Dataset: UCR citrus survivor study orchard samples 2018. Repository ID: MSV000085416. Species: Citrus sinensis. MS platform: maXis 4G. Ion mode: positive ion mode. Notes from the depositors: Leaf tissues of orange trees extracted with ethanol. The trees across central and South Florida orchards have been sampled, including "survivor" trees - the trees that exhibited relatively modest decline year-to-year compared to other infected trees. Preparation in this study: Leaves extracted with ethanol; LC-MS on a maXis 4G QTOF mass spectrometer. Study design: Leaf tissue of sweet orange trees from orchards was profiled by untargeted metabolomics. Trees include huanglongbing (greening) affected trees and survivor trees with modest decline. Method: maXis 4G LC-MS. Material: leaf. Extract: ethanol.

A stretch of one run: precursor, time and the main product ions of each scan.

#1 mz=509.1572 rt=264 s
83.0851 5
251.0674 44
252.0692 9
269.0789 10
281.0789 100
282.0793 16
299.0919 19
300.0901 5
301.0975 3
388.1176 3
507.1510 3
507.2218 6

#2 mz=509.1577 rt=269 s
107.0888 4
149.0932 4
181.1233 6
185.1109 4
187.1130 4
229.0815 4
251.0667 51
252.0735 12
259.0943 4
269.0806 14
281.0781 100
282.0840 18
282.1447 7
283.1002 5
283.1508 3
299.0915 13
300.0946 6
303.0752 3
307.1216 4
372.1415 3
486.1566 3
506.2989 4
507.2173 4
507.2898 5

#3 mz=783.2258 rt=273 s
365.0615 7
381.0581 18
382.0602 3
395.1104 100
396.1137 24
397.1172 5
411.1047 93
412.1090 21
413.1144 4
779.3784 5
780.3792 3

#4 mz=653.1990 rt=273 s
177.0556 4
365.0573 6
380.0857 3
381.0563 8
382.0536 3
395.1096 100
396.1123 33
397.0873 7
411.1043 35
412.1074 4
413.1259 3
537.1410 3
651.3336 3

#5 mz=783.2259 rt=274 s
159.1133 3
173.0909 3
175.1162 3
365.0592 6
381.0562 26
382.0586 5
395.1084 65
396.1139 16
397.0955 6
411.1060 100
412.1072 21
413.1051 7
513.3151 4
695.4078 6
779.3823 11
780.3875 7
781.3900 5

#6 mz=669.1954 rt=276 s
127.0371 5
130.0555 4
145.0278 8
145.0621 4
146.0299 3
167.0838 3
177.0547 41
181.1253 3
183.0938 5
207.0639 4
221.1539 5
243.1479 3
243.1711 3
272.0825 3
281.0773 4
298.8759 3
303.0841 4
327.0889 3
345.2447 17
349.1463 15
357.2059 3
361.0949 4
381.0605 22
383.1713 4
386.2856 3
396.0795 13
405.1374 3
410.1530 4
411.1063 100
412.1058 17
414.1102 5
441.1135 10
538.1632 4
625.3302 3
666.3547 4
667.2587 16

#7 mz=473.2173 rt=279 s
95.0097 8
109.1032 14
157.1053 11
161.0605 20
177.0513 10
185.0945 9
187.0780 9
187.1440 9
188.0815 10
211.0752 8
211.1456 11
218.1667 12
219.1390 14
228.0975 10
229.0859 100
230.0919 16
239.1387 8
259.0941 9
264.1535 8
323.2012 9
327.1420 10
335.1695 9
341.2079 9
349.1789 11
367.1906 10
369.2065 9
393.2092 15
411.2248 14
413.2000 17
427.2110 9
437.1985 11
450.7359 8
455.2026 24
471.1933 15
471.3397 10
473.2221 56

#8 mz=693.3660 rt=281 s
127.0370 8
137.0841 4
147.1161 3
167.0683 4
177.0548 7
189.1276 6
207.0605 3
209.1290 3
242.0817 4
243.0820 4
349.1495 4
371.1913 7
389.3033 4
391.1546 3
414.3091 4
427.2908 5
428.2962 3
431.2353 4
445.3071 8
449.2535 12
474.3221 4
542.6879 3
555.3588 3
589.3565 7
607.3679 12
608.3765 6
637.4322 3
649.3795 51
650.3832 24
651.3840 5
653.3078 4
676.2773 4
690.7229 4
691.2616 3
691.3020 4
693.3690 100

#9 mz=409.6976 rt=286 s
103.0402 5
141.0966 6
145.0505 7
145.0983 6
159.0948 7
160.0751 5
161.0941 6
174.1021 8
175.0332 6
181.0439 9
181.0826 6
188.1629 5
195.0937 6
202.0185 6
209.1327 5
222.1831 8
240.1195 5
246.1232 6
250.1762 5
254.0597 7
272.0825 6
312.0266 6
314.0986 5
348.1500 6
349.0786 7
350.1481 8
351.1800 6
357.1572 7
365.1237 6
367.0802 10
367.1523 5
367.6815 6
378.1194 12
383.1472 5
401.1070 5
409.6980 100

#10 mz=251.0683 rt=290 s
83.0836 9
109.1012 12
123.0107 15
169.0977 12
171.9794 10
181.1072 8
186.0064 16
190.0217 16
191.0961 13
193.1320 16
203.0606 14
209.1402 12
212.0244 15
220.0690 14
237.1096 13
251.0697 100

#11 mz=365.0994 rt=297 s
131.0893 9
135.1166 8
143.0082 17
145.1011 8
146.0902 13
147.1228 10
157.1024 7
161.1326 11
174.0868 8
181.0051 7
191.0293 13
191.0662 7
199.2198 11
202.1103 8
206.9594 8
208.1026 15
229.0492 10
243.0602 16
281.0384 7
284.0223 11
292.1081 9
299.0840 10
307.0960 10
309.1592 8
317.0860 15
319.0657 7
332.0755 9
333.0482 8
334.0956 12
335.0544 19
337.2049 10
340.0868 9
343.1213 8
348.0727 20
357.1550 21
365.1036 100

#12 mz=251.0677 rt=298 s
91.0536 6
128.0428 7
153.0480 8
158.9933 9
162.9725 5
163.0013 9
168.1122 6
175.1424 3
188.1158 12
190.0205 7
193.1212 7
195.0156 10
195.0491 6
204.1399 3
208.1220 6
211.1246 8
212.0288 7
212.0689 6
214.0592 6
221.1155 13
222.1327 7
232.1487 5
241.0752 13
251.0667 100

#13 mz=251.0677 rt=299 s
122.0577 8
153.0228 4
161.1311 13
163.0031 6
164.0637 5
165.0565 3
169.0512 21
179.0814 6
204.0154 10
219.0434 10
221.1091 3
221.9794 6
223.0400 7
224.9839 5
225.0422 4
251.0641 100

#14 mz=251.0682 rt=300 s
95.0830 6
105.0340 12
116.9862 6
123.0453 8
127.0766 9
128.0538 12
133.0982 8
134.1052 13
137.0598 7
147.0213 12
160.0858 9
173.1360 9
182.1151 15
193.0849 14
193.1164 8
220.1023 7
221.0944 9
222.0889 10
230.0934 11
233.1133 6
251.0709 100

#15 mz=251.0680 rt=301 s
95.0872 6
107.0866 4
129.0648 5
149.0220 3
149.0996 4
153.0634 5
156.0304 5
158.9941 6
181.1194 4
194.0863 6
195.0644 8
221.1108 13
239.0352 7
251.0668 100

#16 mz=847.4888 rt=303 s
85.0257 18
109.0997 24
117.0889 57
118.0907 19
120.0799 24
129.1041 24
175.0719 17
175.1325 100
187.0725 16
201.0956 15
233.1758 61
234.1753 16
289.0678 21
291.2133 18
328.9742 17
330.0719 15
345.1044 41
345.1683 15
346.0921 27
349.2595 32
363.2073 20
510.1630 16
522.1589 14
532.8422 18
549.6595 16
581.3407 15
595.1755 17
599.4394 100
600.4461 48
601.4419 18
605.3804 14
741.3968 20
808.0032 28
809.0085 20
823.4995 15
845.4052 32

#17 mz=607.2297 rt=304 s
281.0765 4
301.0700 4
345.1032 4
345.2412 3
346.2455 12
348.1578 6
349.1425 100
350.1451 24

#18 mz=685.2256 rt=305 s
102.8980 4
126.0651 3
145.0205 3
177.0544 6
215.0510 3
230.8022 3
233.0049 9
244.1714 5
248.0295 5
259.0922 4
263.0512 43
295.0639 5
330.0774 6
345.0963 26
346.0979 9
395.0726 3
397.0905 3
410.0930 6
412.1252 4
417.3109 4
420.0621 3
425.1199 64
426.1257 19
427.1352 100
427.2503 3
428.1360 31
440.2249 4
498.1464 3
512.1597 3
572.1820 3
639.3181 3
639.3541 5
669.7349 3
683.3270 17

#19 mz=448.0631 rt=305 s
136.0220 3
165.9775 6
194.0089 100
195.0120 12
196.0074 7
281.0781 33
282.0810 3
283.0746 5
448.0646 16

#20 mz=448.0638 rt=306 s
165.9767 7
194.0091 100
195.0103 13
196.0034 8
281.0780 38
282.0845 5
283.0744 6
448.0638 25

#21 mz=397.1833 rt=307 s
81.0707 7
105.0660 5
123.0377 6
150.8143 6
155.0004 5
169.0914 5
187.0379 5
191.0982 5
195.9282 7
198.0683 6
204.1870 5
209.0751 5
233.0418 5
257.0620 5
263.0261 6
265.0551 7
271.1976 6
276.1467 6
279.1186 7
281.0743 11
283.2605 7
292.0991 7
293.7532 6
296.3112 5
314.0430 6
321.0798 5
331.0541 7
349.0619 14
371.0928 10
374.0281 6
386.1099 24
395.0424 5
395.1149 15
395.1903 8
395.2393 7
397.1814 100

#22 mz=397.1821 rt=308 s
133.0097 4
137.0567 3
140.0667 3
142.0855 3
163.0719 4
175.1512 3
225.0204 4
231.0613 4
235.1777 4
243.0492 13
244.0436 4
245.0956 3
249.0387 3
249.1005 5
267.1404 3
272.0699 6
274.1487 3
286.0405 6
286.9615 4
287.2270 4
347.1360 5
349.0558 5
349.0828 3
362.0182 3
368.1951 3
379.0958 3
379.1838 4
379.2452 3
384.2086 5
386.1054 7
388.2936 4
389.1628 4
395.1086 14
395.1791 4
395.2189 5
397.1830 100

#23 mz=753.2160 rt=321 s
251.0627 4
255.1730 3
265.0811 4
279.0979 5
321.1486 3
335.0535 12
363.2087 4
365.1009 100
366.1041 18
367.1004 5
389.1215 8
396.0768 3
411.1020 24
425.1187 13
530.1453 4
705.3547 3
751.4649 3

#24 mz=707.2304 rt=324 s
441.1549 8
443.1677 10
455.1691 8
472.1548 8
483.1916 8
496.1095 11
497.1465 9
497.1788 12
499.1730 11
513.1740 17
514.1790 16
514.2191 9
515.1799 10
518.1585 11
523.1603 11
525.1710 12
530.2146 13
531.2123 9
560.1648 11
568.1918 9
569.2078 11
578.1736 10
589.2036 8
602.1725 31
603.1695 9
613.2272 11
631.2365 23
641.2202 14
642.2272 10
645.1945 8
659.2303 22
660.2365 14
663.1995 41
664.2157 8
705.2753 71
707.2291 100

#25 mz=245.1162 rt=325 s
109.1003 3
129.0985 3
131.0480 29
145.0671 3
149.0562 3
159.0431 6
159.0789 3
160.0487 2
161.0567 3
171.0538 4
177.0431 3
181.0318 5
182.0434 3
186.0603 4
187.0372 3
188.0423 3
188.9649 4
189.0534 73
190.0599 3
192.0106 4
193.0610 3
201.0672 10
203.0390 3
211.0685 6
214.1125 2
215.0802 3
219.0789 6
227.0285 3
229.0840 14
236.1123 3
243.0958 3
245.1152 100

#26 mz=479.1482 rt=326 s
229.0850 4
251.0681 100
252.0745 14
269.0797 15
270.0953 4
371.1022 4
371.7679 3
417.2268 4
430.9421 3

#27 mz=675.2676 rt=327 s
349.1427 54
350.1455 14
454.1522 14
456.1781 13
457.1599 11
467.1642 14
468.1689 21
469.1749 14
471.1945 14
482.1609 17
483.1483 14
496.1615 16
497.1761 47
498.1817 36
499.1732 28
512.1910 28
513.1914 20
514.1905 13
515.1862 21
524.1743 25
556.1965 26
557.2025 26
558.1985 15
599.1987 11
613.2475 24
614.2617 11
615.2598 15
629.2207 100
630.2241 63
631.2167 36
633.2551 14
647.2446 13
672.2660 89
673.2670 48
673.4077 11
675.2653 63

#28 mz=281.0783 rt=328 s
95.0783 3
96.0490 7
157.0997 7
181.1254 8
234.0015 4
235.0807 4
238.1507 5
241.1069 9
242.0457 5
249.1108 4
252.0565 7
263.2251 8
264.1409 6
264.2440 4
269.0752 3
279.0908 5
279.1545 6
281.0774 100

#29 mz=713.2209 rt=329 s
425.0845 25
426.0898 3
440.1072 13
441.1084 4
455.1312 100
456.1335 21
457.1357 4

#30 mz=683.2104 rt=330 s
425.0850 24
426.0847 7
427.0991 3
440.1067 14
455.1316 100
456.1338 27
457.1299 4

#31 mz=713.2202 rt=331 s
96.0884 6
112.0859 4
183.0320 4
193.0886 5
229.0827 6
229.2154 5
235.0723 5
239.0813 4
239.1117 5
260.0938 4
268.0644 4
283.1371 6
286.0276 4
296.9174 5
299.0887 5
301.0476 4
323.0764 5
323.1506 11
339.9866 9
342.6903 4
352.1077 5
366.1088 4
425.0786 31
426.0749 7
440.1088 8
455.1339 100
456.1316 27
477.3495 4
522.6454 5
597.3455 4
598.1736 4
679.2735 4
709.2642 4
710.2746 7
711.3172 7
711.3634 6

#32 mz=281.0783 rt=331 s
97.1021 5
99.0422 4
110.1048 4
121.0980 5
129.0115 4
160.0451 4
168.0723 6
179.9957 5
180.9438 6
190.9671 5
196.9681 4
201.0532 5
210.0944 4
210.8806 3
211.0987 6
212.1039 8
213.0525 4
220.1412 4
225.1525 5
233.0842 3
253.0638 5
262.0637 6
263.0626 5
265.2496 3
267.0835 6
269.0665 4
277.8363 7
279.1781 5
281.0793 100

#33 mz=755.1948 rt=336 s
359.1120 3
365.0609 3
381.0953 100
382.0971 24
383.1008 4
395.1109 13
397.0896 14
398.0942 4

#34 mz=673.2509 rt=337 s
349.1386 5
411.0681 15
426.0923 6
441.1164 39
442.1182 51
443.1198 15
494.1502 4
496.1691 5
497.1760 9
509.1844 12
510.1826 12
511.1770 8
523.1940 27
524.2006 27
525.1935 12
526.1869 10
529.2031 5
537.1765 10
551.1961 5
552.1960 5
556.2012 8
557.2057 5
569.2033 23
570.2047 14
571.2073 6
587.2135 9
588.2128 9
627.2114 7
628.2137 29
629.2235 11
630.2161 8
631.2016 4
646.2286 11
647.2247 6
655.2379 6
673.2502 100

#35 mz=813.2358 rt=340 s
365.0629 19
380.0881 8
395.1104 100
396.1126 22
397.1187 3
441.1159 9

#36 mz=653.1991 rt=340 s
323.1457 5
365.0620 21
366.0633 5
380.0851 11
381.0894 4
395.1095 100
396.1132 31
397.1197 5

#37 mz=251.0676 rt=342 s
107.0848 7
116.9861 11
133.0648 9
155.0860 10
162.9783 11
177.1167 5
193.0894 3
193.1216 10
197.1073 7
206.9480 8
209.0873 4
221.1570 8
229.0840 7
231.0639 5
251.0655 100

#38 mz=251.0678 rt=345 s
90.9805 7
95.0858 10
120.9655 7
120.9862 3
121.1002 6
156.9141 5
172.1205 5
175.9892 3
182.0553 3
183.0688 6
183.1505 6
193.1189 9
193.1656 7
201.0464 6
204.9995 5
215.0992 5
232.1781 7
235.1664 4
251.0683 100

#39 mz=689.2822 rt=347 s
157.1273 18
204.0306 16
275.1272 18
293.1115 16
295.0205 18
301.1194 18
323.1436 51
324.1357 24
427.0035 17
431.1675 16
439.1625 19
444.1764 16
457.1838 18
458.2192 19
472.1834 30
475.1937 23
477.0707 22
519.5210 17
523.2305 20
524.2842 16
527.1863 26
528.1744 24
545.1981 16
547.2402 19
573.2280 39
574.2576 19
601.2312 45
647.2756 48
647.9867 19
648.2748 39
650.1115 18
685.3459 29
686.3381 99
687.2781 17
687.3543 52
689.2749 100

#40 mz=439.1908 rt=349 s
81.0690 3
85.0269 3
112.9908 3
123.0171 3
131.0001 11
133.1033 3
145.0659 3
156.0366 14
158.9958 13
168.0339 3
170.9980 3
174.0356 4
182.0329 8
185.0077 3
191.0208 6
201.0005 4
219.0528 4
228.0540 12
237.0602 12
261.0325 3
275.1353 3
277.1030 3
277.1362 18
293.0497 8
311.1462 3
317.1794 6
335.1884 5
335.2529 3
349.1520 3
358.1644 69
358.6653 33
359.1833 8
360.1580 4
379.1793 5
411.0755 3
439.1913 100
